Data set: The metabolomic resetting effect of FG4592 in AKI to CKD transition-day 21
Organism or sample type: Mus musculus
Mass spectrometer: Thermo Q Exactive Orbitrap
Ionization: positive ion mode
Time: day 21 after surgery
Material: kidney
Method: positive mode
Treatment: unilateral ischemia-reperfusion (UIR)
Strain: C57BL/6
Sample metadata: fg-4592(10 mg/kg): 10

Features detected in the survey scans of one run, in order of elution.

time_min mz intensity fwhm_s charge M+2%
6.25 120.1 9.9e5 30 - -
6.25 301.1 6.9e5 45 - -
6.25 126.1 6.5e5 5 - -
6.25 129.1 4.0e5 9 - -
6.25 273.1 2.4e5 4 - -
6.28 205.1 2.1e6 37 1 -
6.28 123.1 1.6e6 91 - -
6.28 144.1 8.6e5 15 - -
6.28 237.1 7.0e5 6 - -
6.28 255.1 6.6e5 6 - -
6.28 229.2 5.0e5 9 - -
6.28 276.2 3.8e5 6 - -
6.28 175.1 2.6e5 4 - -
6.30 199.2 6.3e5 32 - -
6.30 260.1 5.3e5 9 - -
6.30 90.5 3.7e5 12 - -
6.30 208.1 3.4e5 6 - -
6.30 187.1 2.8e5 22 - -
6.30 174.1 2.3e5 9 - -
6.30 137.1 2.3e5 17 - -
6.33 171.1 1.8e6 8 - -
6.33 185.1 5.6e5 6 - -
6.33 139.1 2.3e5 9 - -
6.36 113.0 1.5e6 6 - -
6.36 232.2 1.3e6 6 - -
6.36 301.1 6.9e5 11 - -
6.36 99.5 2.9e5 52 - -
6.36 182.1 2.7e5 11 - -
6.36 133.1 2.4e5 8 - -
6.36 169.1 2.3e5 12 - -
6.38 521.3 3.7e6 8 - -
6.38 247.1 1.4e6 8 - -
6.38 258.1 8.9e5 6 - -
6.38 107.1 4.5e5 8 - -
6.38 129.1 3.7e5 37 - -
6.38 222.1 3.7e5 32 - -
6.41 83.1 2.3e6 68 - -
6.41 121.0 1.0e6 8 - -
6.41 194.1 8.4e5 14 - -
6.41 205.1 5.4e5 6 - -
